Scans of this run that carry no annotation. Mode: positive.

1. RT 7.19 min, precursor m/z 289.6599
(184.073 1000)|(104.109 355)|(112.990 315)|(214.940 310)|(216.978 292)|(255.998 291)|(124.996 278)|(131.001 262)|(136.929 226)|(149.012 208)|(139.027 205)|(240.098 200)|(180.952 158)|(172.952 157)|(196.929 157)|(258.037 147)|(95.083 145)|(86.097 141)|(162.946 141)|(252.954 140)|(118.923 137)|(198.970 112)|(135.044 108)|(148.037 97)

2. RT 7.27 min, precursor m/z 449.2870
(449.288 1000)|(235.093 200)|(149.024 126)|(321.167 72)|(184.071 70)|(111.043 55)

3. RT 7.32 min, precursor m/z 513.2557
(184.072 1000)|(339.290 685)|(340.292 202)|(510.356 187)|(155.010 159)|(104.107 134)|(173.018 109)|(511.360 107)|(124.998 88)|(98.983 73)|(363.148 72)|(327.288 52)|(95.084 50)

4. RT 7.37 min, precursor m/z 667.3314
(667.329 1000)|(622.031 522)|(184.073 266)|(347.160 45)|(623.039 45)|(665.220 44)|(540.012 38)

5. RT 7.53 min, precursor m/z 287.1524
(180.080 1000)|(181.087 320)|(201.054 271)|(135.044 184)|(115.052 116)|(171.041 61)|(182.091 58)|(271.125 50)

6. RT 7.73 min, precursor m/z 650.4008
(509.385 1000)|(184.073 892)|(510.389 396)|(508.395 145)|(244.152 141)|(513.363 106)|(189.111 105)|(339.285 88)|(247.243 85)|(121.102 81)|(227.135 79)|(185.074 72)|(511.389 72)|(125.097 70)|(171.105 66)|(265.251 66)

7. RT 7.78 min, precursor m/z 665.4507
(184.072 1000)|(622.031 154)|(665.450 109)|(185.078 44)|(623.031 34)|(662.434 22)|(523.395 21)|(521.416 19)

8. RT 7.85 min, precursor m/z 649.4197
(508.399 1000)|(244.154 614)|(226.143 313)|(509.404 307)|(184.075 260)|(339.292 186)|(245.159 83)|(510.402 76)|(213.158 57)|(265.252 55)|(152.111 50)|(124.112 43)

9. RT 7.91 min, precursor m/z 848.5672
(184.073 1000)|(848.565 144)|(185.076 72)|(845.499 50)|(846.545 43)|(846.503 40)|(830.551 23)|(674.447 22)|(760.477 15)|(124.999 12)|(589.487 12)|(104.110 11)

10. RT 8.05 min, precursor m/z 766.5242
(467.374 1000)|(589.485 423)|(611.468 360)|(184.074 328)|(607.490 296)|(468.379 264)|(277.214 212)|(609.454 168)|(590.486 167)|(608.489 126)|(505.391 109)|(351.254 109)|(507.401 106)|(179.144 87)|(313.277 86)|(608.387 80)|(595.470 75)|(320.260 74)|(610.451 73)|(508.410 59)|(609.413 59)|(627.464 55)|(278.224 54)|(109.097 52)|(239.239 52)|(509.413 52)|(612.483 52)|(571.465 45)|(752.483 45)|(295.225 44)|(612.453 44)|(155.105 43)|(273.191 42)|(337.277 42)|(730.512 42)|(151.113 42)

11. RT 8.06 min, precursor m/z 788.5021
(184.073 1000)|(533.420 472)|(615.496 299)|(493.390 287)|(645.471 287)|(595.472 259)|(633.510 240)|(646.477 150)|(534.420 121)|(611.465 105)|(596.477 103)|(308.296 98)|(135.115 95)|(335.254 95)|(277.216 93)|(788.504 80)|(265.252 79)|(629.480 73)|(616.502 70)|(597.489 69)|(339.288 69)|(494.393 60)|(627.461 58)|(351.251 55)|(634.503 54)|(185.076 54)|(647.481 53)|(289.182 52)|(275.200 52)|(333.244 51)|(656.426 50)|(363.217 49)|(630.479 48)|(786.612 48)|(625.450 48)|(612.479 48)

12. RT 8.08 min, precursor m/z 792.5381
(184.073 1000)|(493.390 701)|(615.499 455)|(633.509 338)|(533.419 292)|(494.391 280)|(616.502 180)|(634.512 170)|(789.509 163)|(185.075 145)|(277.217 120)|(534.422 107)|(596.477 99)|(339.290 85)|(351.255 84)|(790.515 84)|(308.296 62)|(265.254 58)|(597.484 57)|(135.114 57)|(634.411 54)|(653.440 50)|(651.517 47)|(595.467 45)|(109.101 45)|(149.130 43)|(335.256 43)|(617.503 41)|(155.106 41)|(612.471 37)|(495.405 35)|(186.079 33)|(133.102 32)|(656.435 31)|(635.414 31)|(774.537 31)

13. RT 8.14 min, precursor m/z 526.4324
(133.084 1000)|(89.059 518)|(327.202 501)|(184.071 343)|(177.112 333)|(104.108 95)|(337.203 62)|(504.359 57)|(178.115 56)|(239.149 55)|(283.176 51)|(357.234 51)

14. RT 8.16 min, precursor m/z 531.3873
(531.388 1000)|(247.082 127)|(504.343 120)|(270.316 104)|(337.199 61)|(505.345 51)|(184.073 47)|(297.186 44)|(229.076 41)

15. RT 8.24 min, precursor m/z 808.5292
(184.073 1000)|(493.389 143)|(615.499 103)|(649.501 77)|(667.515 73)|(339.289 66)|(185.077 61)|(616.501 57)|(494.394 52)|(794.530 43)|(533.418 40)|(633.508 39)|(806.543 38)|(631.491 34)|(650.505 32)|(523.402 28)|(668.515 28)|(549.417 27)|(335.260 26)|(337.279 24)|(277.220 24)|(340.294 23)|(625.447 23)|(273.184 22)|(265.251 20)|(351.250 19)|(805.506 19)|(135.115 18)|(149.133 18)|(352.155 17)|(517.432 17)|(107.086 17)|(562.420 17)|(790.525 17)|(597.488 17)|(756.507 16)

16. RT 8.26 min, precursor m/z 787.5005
(184.073 1000)|(273.185 243)|(335.258 206)|(611.467 162)|(347.222 160)|(607.438 141)|(147.080 81)|(612.473 74)|(185.076 70)|(336.261 68)|(277.215 60)|(613.485 59)|(274.189 57)|(627.467 57)|(608.440 56)|(647.488 54)|(255.174 53)|(625.448 52)|(629.483 44)|(609.461 44)|(291.201 42)|(261.220 39)|(217.157 38)|(348.222 37)|(227.181 35)|(159.116 32)|(131.085 32)|(145.102 32)|(785.436 32)|(531.406 31)|(643.454 31)|(339.289 31)|(352.150 31)|(157.099 31)|(149.131 30)|(173.132 30)

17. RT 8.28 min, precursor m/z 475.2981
(307.109 1000)|(363.172 814)|(251.048 728)|(184.071 303)|(364.174 201)|(419.235 136)|(308.113 132)|(252.050 115)|(269.063 59)|(299.070 53)|(337.278 46)

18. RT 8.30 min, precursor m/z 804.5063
(184.073 1000)|(493.390 109)|(335.256 82)|(587.430 81)|(185.076 80)|(491.379 76)|(297.133 62)|(654.413 60)|(613.481 59)|(339.289 54)|(494.391 48)|(289.181 48)|(492.381 45)|(153.091 42)|(549.416 41)|(665.499 38)|(645.478 37)|(614.480 36)|(597.490 35)|(95.086 34)|(229.146 34)|(649.515 34)|(802.495 33)|(227.126 32)|(588.436 29)|(109.099 29)|(337.276 29)|(109.062 28)|(667.505 28)|(352.154 28)|(623.431 27)|(801.459 27)|(615.488 26)|(625.436 26)|(184.032 26)|(595.467 25)

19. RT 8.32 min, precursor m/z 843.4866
(184.073 1000)|(843.489 715)|(797.442 45)|(719.399 44)|(185.075 41)|(676.456 33)|(519.291 26)|(757.450 24)|(826.486 24)|(841.462 23)|(347.181 21)|(798.464 19)|(578.318 19)|(799.452 17)|(828.533 17)|(771.505 16)|(565.265 15)|(335.262 14)|(125.000 14)|(825.459 13)|(659.602 13)|(720.395 12)

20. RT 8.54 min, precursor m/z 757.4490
(757.450 1000)|(184.074 89)|(479.227 85)|(519.295 79)|(480.229 24)|(261.145 18)|(520.297 15)|(595.466 14)|(335.259 12)|(495.401 12)|(221.152 9)|(481.230 9)|(295.192 8)|(575.506 8)|(336.264 7)|(595.387 7)|(594.457 6)|(613.481 5)|(262.156 5)

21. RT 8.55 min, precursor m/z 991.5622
(991.559 1000)|(905.489 439)|(945.520 273)|(906.490 201)|(973.551 190)|(946.522 184)|(974.554 147)|(740.355 105)|(865.461 104)|(824.451 82)|(907.497 77)|(741.364 63)|(681.346 61)|(335.258 55)|(363.092 53)|(184.072 53)|(975.553 46)|(753.366 44)|(947.513 44)|(823.445 43)|(825.453 43)|(547.231 42)|(336.263 41)|(864.478 40)|(201.039 37)|(853.448 36)|(612.471 35)|(780.555 35)|(866.466 33)|(347.096 32)|(334.245 31)|(463.141 28)|(333.243 27)|(611.466 25)|(613.478 24)|(742.371 24)

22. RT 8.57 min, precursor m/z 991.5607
(991.564 1000)|(865.455 376)|(905.491 338)|(866.455 223)|(906.485 167)|(184.072 164)|(973.551 161)|(945.521 138)|(740.363 97)|(974.547 89)|(681.347 65)|(907.491 60)|(824.454 58)|(780.553 55)|(781.555 54)|(867.457 52)|(335.247 52)|(946.530 52)|(612.468 50)|(339.290 47)|(825.455 45)|(333.246 42)|(989.536 35)|(741.364 34)|(853.463 34)|(975.553 34)|(904.482 32)|(363.095 31)|(530.392 30)|(611.470 29)|(682.346 29)|(989.592 29)|(575.508 28)|(365.106 26)|(347.096 26)

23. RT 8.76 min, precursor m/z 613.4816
(613.483 1000)|(596.480 115)|(521.436 107)|(595.468 104)|(147.118 102)|(611.387 89)|(121.100 88)|(199.151 67)|(394.357 60)|(93.071 58)|(145.097 58)|(184.073 56)|(135.116 55)|(337.277 51)|(383.327 51)|(187.142 48)|(335.262 47)|(531.422 46)|(105.069 45)

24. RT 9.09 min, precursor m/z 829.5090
(184.073 1000)|(829.509 211)|(811.498 103)|(702.432 102)|(578.305 73)|(519.293 64)|(783.464 63)|(812.501 57)|(662.401 47)|(743.438 42)|(185.076 41)|(701.427 35)|(703.432 34)|(591.314 33)|(571.469 32)|(744.472 30)|(784.468 25)|(385.184 24)|(520.297 24)|(661.393 24)|(691.408 24)|(742.459 22)|(647.377 20)|(301.089 20)|(579.308 20)|(813.501 19)|(124.999 18)|(592.319 16)|(373.110 15)|(335.257 15)|(315.109 15)|(704.441 14)|(371.165 14)|(605.328 14)|(336.262 14)|(633.358 14)

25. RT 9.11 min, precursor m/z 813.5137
(813.513 1000)|(184.073 867)|(519.293 67)|(535.289 67)|(185.076 41)|(520.298 21)|(780.552 16)|(536.292 16)|(335.257 13)|(125.000 12)|(260.209 9)

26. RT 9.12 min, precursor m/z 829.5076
(184.073 1000)|(783.465 197)|(829.506 154)|(743.435 137)|(784.469 106)|(811.495 76)|(744.443 60)|(185.077 51)|(812.502 40)|(571.472 38)|(703.409 36)|(519.295 35)|(785.470 31)|(702.432 18)|(745.444 17)|(813.500 16)|(704.410 16)|(578.310 14)|(313.274 14)|(520.300 13)|(124.998 13)|(572.472 12)|(662.400 12)|(335.258 11)|(771.465 11)|(742.461 11)|(701.424 11)|(798.567 10)|(259.205 10)|(732.476 10)|(591.311 10)

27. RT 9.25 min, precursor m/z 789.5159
(184.073 1000)|(219.174 298)|(335.259 240)|(609.452 196)|(275.201 109)|(610.453 90)|(349.237 80)|(336.263 59)|(185.076 50)|(220.177 49)|(350.241 23)|(611.461 23)|(276.203 19)|(124.998 13)|(107.085 12)|(121.099 12)|(119.083 12)|(147.115 11)

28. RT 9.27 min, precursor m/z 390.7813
(184.073 1000)|(388.394 129)|(296.332 117)|(124.998 114)|(86.095 52)|(185.078 49)|(184.026 38)

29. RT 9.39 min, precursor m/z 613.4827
(613.484 1000)|(317.112 107)|(595.471 96)|(521.431 92)|(539.444 90)|(259.206 87)|(147.114 82)|(335.257 76)|(337.273 74)|(135.117 67)|(161.134 66)|(149.143 65)|(540.450 64)|(157.103 63)|(185.129 61)|(133.102 60)|(423.339 60)|(596.470 58)|(175.150 56)|(107.084 56)|(95.085 55)|(184.071 55)|(543.398 53)|(611.458 53)|(199.150 46)|(119.086 45)|(165.091 45)|(145.099 44)|(245.223 44)|(159.116 43)|(285.217 43)|(327.272 42)|(173.130 41)|(131.084 40)|(347.260 39)|(325.291 39)

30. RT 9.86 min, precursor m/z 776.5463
(184.073 1000)|(601.519 338)|(602.523 149)|(185.076 78)|(756.555 71)|(339.290 59)|(635.525 54)|(352.152 52)|(774.561 51)|(773.552 47)|(617.514 44)|(180.138 40)|(493.390 37)|(616.397 35)|(603.528 33)|(757.557 28)|(636.527 24)|(265.252 24)|(278.115 24)|(507.405 23)|(308.296 22)|(618.517 20)|(124.998 16)|(617.398 16)|(337.273 15)|(296.125 15)|(334.142 15)|(186.077 13)|(263.238 13)|(340.294 13)|(742.544 13)|(494.392 13)|(109.100 13)|(95.085 12)|(599.508 10)

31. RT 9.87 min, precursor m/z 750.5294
(575.504 1000)|(184.073 412)|(576.506 360)|(467.374 204)|(313.275 154)|(591.499 118)|(577.511 103)|(609.514 93)|(615.502 91)|(352.149 68)|(592.499 58)|(239.239 54)|(493.390 51)|(468.377 51)|(180.137 47)|(610.514 46)|(277.217 44)|(109.099 43)|(590.380 42)|(306.279 40)|(338.135 39)|(263.236 36)|(282.279 34)|(314.277 34)|(479.372 33)|(337.271 33)|(185.078 29)|(367.280 28)|(296.128 28)|(453.359 26)|(245.224 25)|(133.100 25)|(576.373 25)|(716.527 24)|(166.123 24)|(748.541 23)

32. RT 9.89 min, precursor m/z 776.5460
(184.073 1000)|(601.520 246)|(602.523 108)|(185.076 66)|(339.289 42)|(756.554 42)|(617.514 36)|(773.555 35)|(352.151 34)|(635.524 32)|(493.390 31)|(616.396 31)|(603.526 29)|(774.563 29)|(180.138 21)|(278.115 20)|(757.557 19)|(636.531 19)|(265.253 16)|(507.406 15)|(124.998 15)|(618.516 13)|(494.393 13)|(617.399 13)|(186.078 13)|(337.272 12)|(109.100 12)|(263.237 12)|(599.503 11)|(308.296 10)|(334.142 10)

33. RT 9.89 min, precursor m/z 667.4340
(329.113 1000)|(357.108 750)|(389.134 664)|(330.117 180)|(358.111 155)|(311.102 146)|(390.137 144)|(283.108 72)|(313.119 63)|(339.097 59)|(301.116 45)|(371.123 44)|(273.123 41)|(295.107 31)|(391.139 27)|(301.083 25)|(297.086 20)|(331.116 20)|(314.124 18)|(665.491 18)|(665.451 17)|(337.274 16)|(269.092 16)|(227.083 15)|(255.109 13)|(340.100 13)|(245.127 12)|(312.102 11)|(284.109 11)|(241.099 10)|(329.018 10)|(97.098 10)|(315.094 10)

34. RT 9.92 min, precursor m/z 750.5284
(575.503 1000)|(576.507 413)|(467.374 310)|(184.073 258)|(313.275 133)|(468.378 87)|(591.501 80)|(577.510 79)|(239.237 64)|(306.278 64)|(609.510 63)|(479.375 63)|(352.151 58)|(109.100 55)|(592.500 38)|(180.138 38)|(95.085 36)|(610.516 36)|(337.273 36)|(590.377 35)|(263.234 32)|(123.116 27)|(716.525 27)|(185.078 26)|(111.080 25)|(282.279 24)|(245.227 22)|(121.100 20)|(81.068 18)|(314.278 18)|(278.111 17)|(151.146 17)|(480.384 16)|(296.125 16)|(168.170 16)|(107.084 16)

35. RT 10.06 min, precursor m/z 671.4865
(671.486 1000)|(581.380 203)|(669.469 123)|(335.220 105)|(582.387 80)|(668.459 80)|(651.462 50)|(391.246 40)|(184.074 32)|(652.467 31)|(337.274 26)|(416.251 24)|(583.386 24)|(336.226 20)|(529.349 18)|(429.260 18)|(540.376 17)|(329.177 13)|(611.462 11)|(569.384 11)|(531.365 11)|(430.268 10)|(500.350 10)|(485.324 10)|(653.468 9)|(553.380 9)|(533.452 9)|(247.128 9)|(337.229 9)|(259.206 8)|(539.376 8)|(530.360 8)|(443.274 8)|(445.290 7)|(351.259 7)|(389.232 7)

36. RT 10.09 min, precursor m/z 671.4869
(671.487 1000)|(668.457 98)|(669.469 98)|(335.219 85)|(184.073 42)|(391.248 38)|(336.223 25)|(392.246 21)|(390.141 21)|(333.204 21)|(329.113 19)|(337.274 18)|(581.381 17)|(651.456 17)|(357.104 16)|(393.262 16)|(531.373 14)|(330.116 14)|(389.134 13)|(339.292 13)|(337.224 13)|(557.386 12)|(416.256 11)|(329.175 10)|(358.111 9)|(582.392 9)|(571.401 9)|(652.459 8)|(667.458 8)|(418.268 8)|(541.370 7)|(153.130 7)|(445.291 7)|(229.146 7)|(389.228 7)|(331.177 7)

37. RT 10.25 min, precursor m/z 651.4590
(651.459 1000)|(317.210 210)|(649.500 179)|(648.489 163)|(184.072 105)|(373.234 76)|(264.268 60)|(339.288 59)|(318.211 55)|(530.495 50)|(504.345 41)|(335.260 35)|(374.239 27)|(282.284 25)|(131.083 22)|(185.078 22)|(649.426 21)|(613.476 19)|(394.202 18)|(293.210 18)

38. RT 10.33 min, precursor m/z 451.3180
(187.036 1000)|(451.316 165)|(151.073 139)|(188.039 118)|(416.369 103)|(205.045 75)|(165.092 58)|(139.068 52)

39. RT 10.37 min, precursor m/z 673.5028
(673.500 1000)|(335.219 93)|(583.394 62)|(184.072 57)|(671.485 48)|(339.289 44)|(391.247 41)|(584.398 25)|(337.238 25)|(336.225 25)|(543.359 20)|(418.268 19)|(653.481 17)|(392.249 13)|(393.256 13)|(340.291 12)|(337.273 12)|(531.363 12)|(303.150 9)|(654.468 8)|(431.275 8)|(533.380 8)|(109.099 7)|(542.366 7)|(575.500 7)|(532.365 6)|(534.384 6)|(670.455 6)|(223.128 6)|(597.408 6)|(585.395 6)|(317.207 6)|(321.166 5)|(153.051 5)|(502.354 5)

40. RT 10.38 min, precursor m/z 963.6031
(963.600 1000)|(961.666 52)|(573.489 43)|(960.658 39)|(681.337 36)|(184.073 29)|(574.494 29)|(339.289 28)|(335.260 24)|(340.293 20)|(685.362 18)|(801.550 18)|(961.565 17)|(336.260 17)|(337.275 17)|(947.452 16)

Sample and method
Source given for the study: food metagenome
Instrument: maXis
Study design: Untargeted LC-MS/MS metabolomics of a plate of diverse complex food samples from the Global FoodOmics project. Each run is a different food item extracted with ethanol; no treatment comparison is designed.
Preparation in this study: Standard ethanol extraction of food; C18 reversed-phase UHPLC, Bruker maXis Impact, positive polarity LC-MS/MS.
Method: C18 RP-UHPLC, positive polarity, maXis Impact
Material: food
Extract: ethanol
Title: GFOP - Food - Plate9 complex
